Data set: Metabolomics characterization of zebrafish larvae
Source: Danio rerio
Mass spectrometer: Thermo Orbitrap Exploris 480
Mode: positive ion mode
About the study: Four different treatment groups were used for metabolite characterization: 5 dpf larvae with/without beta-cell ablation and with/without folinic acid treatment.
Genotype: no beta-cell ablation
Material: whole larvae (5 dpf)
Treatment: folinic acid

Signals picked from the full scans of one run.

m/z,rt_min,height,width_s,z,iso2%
149.023,1.07,1.0e5,6,-,-
101.107,1.09,5.6e5,2,-,-
307.097,1.09,4.0e5,2,-,-
170.096,1.09,2.1e5,22,1,-
203.121,1.09,2.0e5,3,-,-
399.123,1.09,1.9e5,2,-,-
132.077,1.09,1.5e5,6,-,-
215.070,1.09,1.1e5,3,-,-
170.081,1.09,1.0e5,9,-,-
102.091,1.09,8.5e4,15,-,-
135.102,1.10,2.6e5,19,-,-
322.186,1.10,1.1e5,11,-,-
360.311,1.10,7.9e4,5,-,-
163.133,1.11,2.8e5,26,1,-
175.090,1.11,1.9e5,72,-,-
708.513,1.11,1.2e5,24,1,-
159.113,1.12,1.6e5,29,-,-
118.086,1.14,5.6e5,8,-,-
144.982,1.14,4.1e5,25,1,53
479.345,1.14,8.5e4,46,2,-
501.359,1.15,9.8e4,49,-,-
85.076,1.19,2.9e5,3,-,-
98.071,1.19,8.3e4,3,-,-
734.541,1.20,1.0e5,64,1,14
174.128,1.21,1.9e5,90,-,-
114.066,1.22,4.8e5,64,-,-
247.210,1.24,7.9e4,44,-,-
158.096,1.29,2.9e5,68,1,-
523.372,1.32,8.2e4,49,-,-
118.086,1.33,6.0e5,10,1,-
74.096,1.33,4.0e5,46,-,-
100.112,1.41,2.2e5,78,-,-
186.058,1.43,8.0e4,44,-,-
85.076,1.45,4.3e5,3,-,-
98.071,1.45,1.6e5,3,-,-
101.071,1.45,1.3e5,43,-,-
72.081,1.47,1.5e5,66,-,-
97.040,1.50,7.8e4,73,-,-
89.107,1.52,1.5e5,37,-,-
231.006,1.52,8.7e4,35,-,-
246.206,1.53,5.3e5,46,-,-
85.076,1.53,3.6e5,3,-,-
98.071,1.53,1.6e5,3,-,-
85.076,1.70,2.6e5,3,-,-
98.071,1.70,1.0e5,3,-,-
252.109,1.71,1.6e5,43,1,-
242.981,1.74,3.5e5,4,1,-
332.331,1.75,9.9e4,73,-,-
98.071,1.76,7.7e5,4,-,-
85.076,1.76,4.0e5,3,-,-
302.128,1.76,1.1e5,5,-,-
289.133,1.76,8.6e4,4,-,-
199.180,1.77,3.1e5,482,-,-
238.026,1.77,2.7e5,6,1,-
668.100,1.77,1.9e5,4,1,13
141.042,1.77,9.1e4,6,-,-
448.107,1.78,3.6e5,4,1,10
878.180,1.78,3.1e5,4,1,28
220.999,1.78,1.3e5,6,-,-
883.135,1.78,1.1e5,4,1,23
663.454,1.78,9.9e4,58,-,-
491.292,1.80,1.5e5,6,1,-
445.368,1.80,9.2e4,4,-,-
446.375,1.81,1.3e5,4,-,-
427.357,1.81,1.1e5,5,-,-
492.324,1.81,1.1e5,5,1,-
475.297,1.81,1.1e5,5,1,-
487.297,1.81,9.2e4,6,1,-
505.326,1.81,8.4e4,9,-,-
483.091,1.82,1.2e5,6,1,-
135.055,1.83,8.7e4,6,-,-
344.225,1.84,5.8e5,4,1,-
330.210,1.84,5.3e5,4,1,-
285.081,1.84,3.0e5,8,1,-
316.194,1.84,1.8e5,4,-,-
428.364,1.84,1.3e5,7,-,-
526.356,1.84,1.2e5,6,1,-
262.038,1.84,1.0e5,4,-,-
358.241,1.84,9.6e4,4,-,-
153.048,1.86,4.3e5,5,1,-
182.081,1.86,3.4e5,5,1,-
416.268,1.86,3.1e5,6,1,-
250.032,1.86,3.0e5,5,-,-
233.005,1.86,2.4e5,5,-,-
516.209,1.86,1.9e5,5,1,-
319.284,1.86,1.8e5,6,1,-
336.311,1.86,1.7e5,6,1,-
444.299,1.86,1.2e5,6,1,-
301.119,1.86,1.1e5,6,1,-
287.096,1.87,6.7e5,6,1,4
318.054,1.87,3.8e5,6,1,-
460.294,1.87,3.5e5,6,1,-
504.322,1.87,3.1e5,8,-,-
341.178,1.87,2.4e5,4,1,-
380.337,1.87,1.3e5,6,1,-
245.048,1.87,1.3e5,6,-,-
363.311,1.87,1.2e5,6,1,-
528.372,1.88,7.3e5,6,1,9
429.373,1.88,6.3e5,13,-,-
294.043,1.88,3.6e5,5,1,-
344.189,1.88,3.2e5,6,1,-
327.163,1.88,2.6e5,5,1,-
309.054,1.88,1.6e5,4,1,-
424.363,1.88,1.5e5,6,1,-
488.325,1.88,1.5e5,6,1,-
545.401,1.88,1.4e5,7,1,-
307.039,1.88,1.2e5,6,-,-
532.353,1.88,1.1e5,10,-,-
464.283,1.89,1.4e5,5,1,-
468.390,1.89,1.3e5,6,1,-
548.346,1.89,9.9e4,5,-,-
512.416,1.89,8.9e4,5,-,-
860.571,1.90,4.4e5,6,1,24
420.314,1.90,3.2e5,6,1,-
438.266,1.90,1.7e5,6,1,-
458.234,1.90,1.6e5,5,1,-
311.237,1.90,1.2e5,6,1,-
392.283,1.90,9.7e4,6,-,-
427.263,1.91,5.1e5,5,1,-
431.294,1.91,1.6e5,5,1,-
378.267,1.91,1.5e5,5,-,-
396.184,1.91,1.3e5,8,-,-
780.614,1.91,1.2e5,7,1,-
337.143,1.91,1.1e5,50,-,-
432.218,1.91,1.0e5,6,1,-
496.256,1.91,8.2e4,6,-,-
396.220,1.91,7.7e4,6,-,-
360.221,1.93,5.8e5,7,1,-
362.236,1.93,5.8e5,6,1,-
364.252,1.93,5.5e5,6,1,-
358.205,1.93,3.5e5,9,1,-
388.252,1.93,3.4e5,6,1,-
526.320,1.93,3.3e5,5,1,-
384.220,1.93,2.9e5,6,1,-
382.205,1.93,2.8e5,6,1,-
390.267,1.93,2.6e5,10,1,-
380.189,1.93,1.9e5,7,1,-
812.571,1.93,1.8e5,8,1,-
386.236,1.93,1.1e5,7,-,-
374.236,1.93,8.8e4,15,-,-
348.221,1.94,4.9e5,6,1,-
350.236,1.94,4.3e5,6,1,-
420.278,1.94,1.4e5,8,1,-
373.215,1.94,1.2e5,5,-,-
378.173,1.94,8.4e4,13,-,-
336.221,1.95,7.4e5,5,1,-
524.305,1.95,2.4e5,7,1,-
394.168,1.95,2.0e5,7,1,-
418.299,1.95,1.3e5,8,1,-
325.201,1.95,8.7e4,6,-,-
261.069,1.95,8.0e4,6,-,-
322.205,1.96,7.6e5,6,1,4
224.092,1.96,5.8e5,6,1,-
406.262,1.96,2.3e5,8,1,-
368.153,1.96,1.5e5,6,-,-
434.293,1.96,1.2e5,8,-,-
270.106,1.96,1.1e5,6,-,-
452.247,1.96,1.0e5,10,-,-
434.236,1.97,3.5e5,7,1,-
867.517,1.97,3.4e5,8,1,28
318.173,1.97,2.9e5,7,1,-
436.309,1.97,1.5e5,6,1,-
342.137,1.97,1.3e5,6,-,-
404.283,1.97,7.8e4,8,-,-
330.173,1.98,7.1e5,6,1,-
351.076,1.98,6.1e5,7,1,-
492.311,1.98,6.0e5,6,1,7
412.252,1.98,3.1e5,9,-,-
849.507,1.98,2.7e5,8,1,-
460.237,1.98,2.0e5,6,1,-
328.157,1.98,1.9e5,7,1,-
454.262,1.98,1.6e5,6,1,-
271.119,1.98,1.6e5,6,1,-
708.614,1.98,1.4e5,8,-,-
348.111,1.98,1.2e5,6,-,-
98.284,1.98,1.2e5,7,-,-
342.192,1.98,1.1e5,6,-,-
734.630,1.98,8.8e4,8,1,-
308.189,1.99,7.7e5,6,1,-
306.173,1.99,6.5e5,6,1,5
456.242,1.99,5.6e5,5,1,-
344.153,1.99,1.1e5,6,-,-
165.127,1.99,1.0e5,5,-,-
889.498,1.99,9.6e4,8,1,-
599.310,1.99,8.4e4,6,-,-
124.087,2.01,8.1e5,3,-,-
85.076,2.01,6.9e5,3,-,-
788.571,2.01,5.9e5,8,1,18
814.586,2.01,3.8e5,8,1,-
408.220,2.01,3.4e5,7,1,-
454.226,2.01,3.2e5,10,1,-
426.231,2.01,3.0e5,8,-,-
304.158,2.01,2.4e5,6,1,-
392.247,2.01,2.2e5,8,1,-
408.278,2.01,1.4e5,6,-,-
532.330,2.01,1.3e5,6,1,-
362.142,2.01,1.0e5,5,-,-
363.159,2.01,9.6e4,6,-,-
380.116,2.01,9.5e4,6,-,-
473.268,2.01,9.0e4,6,-,-
408.241,2.01,8.3e4,6,-,-
282.137,2.02,8.1e5,6,1,-
165.091,2.02,6.9e5,8,1,-
294.173,2.02,4.4e5,6,1,-
454.389,2.02,3.1e5,6,1,-
292.158,2.02,2.9e5,6,1,-
401.342,2.02,2.5e5,8,1,-
381.170,2.02,1.8e5,6,1,-
358.186,2.02,1.6e5,6,1,41
428.247,2.02,1.4e5,10,-,-
400.215,2.02,1.4e5,8,-,-
446.327,2.02,1.4e5,6,-,-
481.298,2.02,1.1e5,5,1,-
402.195,2.02,9.7e4,6,-,-
349.143,2.02,9.3e4,6,-,-
404.247,2.02,9.3e4,13,-,-
390.231,2.02,8.7e4,15,-,-
446.073,2.02,8.5e4,6,-,-
376.215,2.03,2.7e5,10,1,-
364.215,2.03,2.6e5,11,1,-
462.174,2.03,2.5e5,7,1,-
376.252,2.03,2.4e5,7,1,-
302.142,2.03,2.3e5,6,-,-
316.121,2.03,1.8e5,6,-,-
424.216,2.03,1.6e5,10,1,-
591.395,2.03,1.5e5,8,-,-
394.262,2.03,1.5e5,7,1,-
344.262,2.03,1.2e5,7,-,-
398.198,2.03,1.1e5,10,-,-
444.312,2.03,1.1e5,4,-,-
474.216,2.03,9.4e4,5,-,-
290.142,2.03,8.3e4,9,-,-
330.246,2.04,4.3e5,7,1,-
378.231,2.04,3.6e5,9,1,-
428.210,2.04,3.2e5,6,1,-
318.137,2.04,2.1e5,6,-,-
590.388,2.04,1.4e5,11,-,-
314.106,2.04,1.3e5,6,-,-
358.278,2.04,1.1e5,8,-,-
191.107,2.04,8.1e4,6,-,-
380.247,2.05,2.8e5,8,1,-
233.190,2.05,1.5e5,6,-,-
232.027,2.05,9.9e4,7,-,-
259.169,2.05,9.8e4,6,-,-
278.142,2.06,4.0e5,8,1,-
635.206,2.06,1.4e5,4,1,-
266.026,2.06,1.3e5,6,-,-
503.050,2.06,9.2e4,4,-,-
249.000,2.08,6.0e5,6,1,10
276.126,2.08,5.3e5,7,1,-
466.176,2.08,3.7e5,6,1,-
449.149,2.08,2.8e5,6,1,-
274.011,2.08,2.3e5,7,-,-
169.043,2.08,2.0e5,6,-,-
470.257,2.08,1.9e5,9,1,-
304.121,2.08,1.6e5,6,-,-
409.331,2.08,1.2e5,6,-,-
342.173,2.08,9.3e4,8,-,-
402.158,2.09,4.6e5,6,1,-
383.331,2.09,4.4e5,6,1,-
388.143,2.09,4.3e5,6,1,-
280.158,2.09,3.6e5,8,1,11
376.143,2.09,3.1e5,6,1,-
348.184,2.09,2.9e5,11,1,-
74.096,2.09,2.8e5,42,-,-
354.173,2.09,2.5e5,15,1,-
374.127,2.09,2.1e5,6,-,-
372.184,2.09,1.6e5,10,-,-
493.259,2.09,1.1e5,6,-,-
446.180,2.09,8.7e4,8,-,-
393.170,2.09,8.7e4,7,-,-
418.189,2.09,8.6e4,6,-,-
274.111,2.09,8.2e4,9,-,-
414.195,2.09,8.2e4,8,-,-
346.168,2.10,4.2e5,6,1,-
548.325,2.10,3.7e5,9,1,-
444.242,2.10,2.6e5,9,1,-
374.200,2.10,2.6e5,8,1,-
362.200,2.10,2.3e5,10,1,-
816.601,2.10,2.0e5,9,1,-
266.142,2.10,1.8e5,6,-,-
415.321,2.10,1.5e5,8,1,-
225.091,2.10,1.1e5,5,-,-
468.191,2.10,1.0e5,6,-,-
458.221,2.10,1.0e5,6,-,-
442.226,2.10,1.0e5,15,-,-
362.127,2.10,1.0e5,5,-,-
288.199,2.10,9.4e4,6,-,-
219.174,2.10,9.3e4,6,-,-
290.069,2.10,9.1e4,6,-,-
468.369,2.10,8.1e4,7,-,-
366.231,2.11,2.4e5,6,1,-
253.086,2.11,2.2e5,5,-,-
466.120,2.11,1.5e5,6,1,-
537.284,2.11,1.0e5,6,-,-
349.224,2.11,9.0e4,6,-,-
451.165,2.12,4.2e5,5,1,-
476.231,2.12,3.3e5,8,1,-
264.126,2.12,2.7e5,6,1,-
334.169,2.12,1.6e5,7,-,-
430.262,2.12,1.5e5,6,1,-
520.509,2.12,8.4e4,7,-,-
322.168,2.13,4.7e5,6,1,-
352.215,2.13,3.3e5,7,1,-
330.137,2.13,2.7e5,8,-,-
538.520,2.13,1.6e5,7,1,-
810.505,2.13,1.0e5,7,1,-
274.184,2.13,9.4e4,7,-,-
566.551,2.13,8.5e4,8,1,-
648.629,2.13,8.3e4,10,1,-
392.186,2.15,2.9e5,8,1,-
252.126,2.15,2.3e5,6,-,-
353.269,2.15,1.4e5,6,-,-
171.138,2.15,8.0e4,7,-,-
350.200,2.16,5.9e5,12,1,-
312.217,2.16,2.3e5,7,-,-
320.153,2.17,5.4e5,5,1,-
370.145,2.17,1.4e5,6,-,-
556.530,2.17,1.4e5,6,1,-
253.122,2.17,1.1e5,6,-,-
350.163,2.17,9.4e4,6,-,-
416.138,2.17,7.8e4,4,-,-
429.373,2.18,8.1e5,6,-,-
610.432,2.18,4.6e5,6,1,-
341.154,2.18,3.3e5,5,1,-
260.168,2.18,3.3e5,6,1,-
284.122,2.18,3.1e5,7,-,-
250.111,2.18,3.1e5,7,-,-
426.195,2.18,2.8e5,6,1,-
606.413,2.18,2.0e5,5,-,-
592.398,2.18,1.3e5,6,1,-
323.143,2.18,1.1e5,4,1,-
447.383,2.18,9.9e4,10,-,-
381.146,2.18,9.7e4,5,-,-
440.210,2.18,7.9e4,10,-,-
306.173,2.19,5.5e5,5,1,-
499.353,2.19,4.5e5,5,1,-
596.416,2.19,3.4e5,4,1,-
338.200,2.19,2.4e5,6,1,35
272.222,2.19,2.1e5,6,-,-
386.277,2.19,1.6e5,5,-,-
607.418,2.19,1.4e5,6,-,-
360.275,2.19,1.1e5,6,-,-
358.295,2.19,1.1e5,6,-,-
414.285,2.19,1.0e5,7,-,-
271.227,2.19,8.7e4,5,-,-
336.184,2.20,5.8e5,5,1,-
318.173,2.20,3.4e5,5,1,-
349.274,2.20,2.9e5,5,1,-
383.279,2.20,2.4e5,5,1,-
327.217,2.20,1.7e5,16,-,-
335.220,2.20,1.5e5,5,-,-
346.132,2.20,1.1e5,10,-,-
236.165,2.20,1.0e5,5,-,-
349.199,2.20,8.0e4,5,-,-
309.206,2.21,5.8e5,12,1,-
313.237,2.21,4.7e5,9,1,-
328.212,2.21,3.9e5,9,1,-
277.216,2.21,2.1e5,16,-,-
372.148,2.21,1.6e5,4,-,-
538.244,2.21,1.5e5,7,-,-
299.162,2.21,1.4e5,4,-,-
344.280,2.21,9.4e4,7,-,-
326.196,2.23,5.6e5,5,1,-
557.287,2.23,4.2e5,7,1,-
398.241,2.23,3.2e5,5,1,-
574.314,2.23,3.0e5,7,1,-
281.211,2.23,2.2e5,11,-,-
809.544,2.23,1.2e5,10,-,-
314.132,2.23,1.1e5,7,-,-
712.491,2.23,1.1e5,9,-,-
355.248,2.23,1.1e5,6,-,-
434.312,2.23,1.1e5,7,-,-
773.495,2.23,1.0e5,3,-,-
455.384,2.23,8.0e4,5,-,-
407.302,2.24,7.7e5,7,1,-
387.139,2.24,7.1e5,7,-,-
564.321,2.24,3.1e5,6,1,-
406.205,2.24,2.8e5,7,-,-
539.277,2.24,2.7e5,7,1,-
376.234,2.24,1.5e5,4,-,-
473.338,2.24,1.5e5,5,-,-
250.119,2.24,1.2e5,4,-,-
449.349,2.24,9.6e4,5,-,-
436.146,2.24,9.4e4,3,-,-
393.243,2.24,8.9e4,5,-,-
420.346,2.24,7.8e4,3,-,-
98.323,2.25,8.0e4,5,-,-
403.134,2.26,1.4e5,7,-,-
431.068,2.26,1.0e5,6,-,-
578.372,2.26,9.4e4,3,-,-
479.282,2.26,8.4e4,4,-,-
497.293,2.27,7.3e5,6,1,-
555.297,2.27,6.2e5,7,1,-
475.339,2.27,4.7e5,6,1,-
751.511,2.27,4.0e5,5,1,-
622.406,2.27,3.8e5,8,1,-
564.356,2.27,3.6e5,7,1,-
453.356,2.27,3.6e5,6,-,-
329.153,2.27,3.4e5,8,1,-
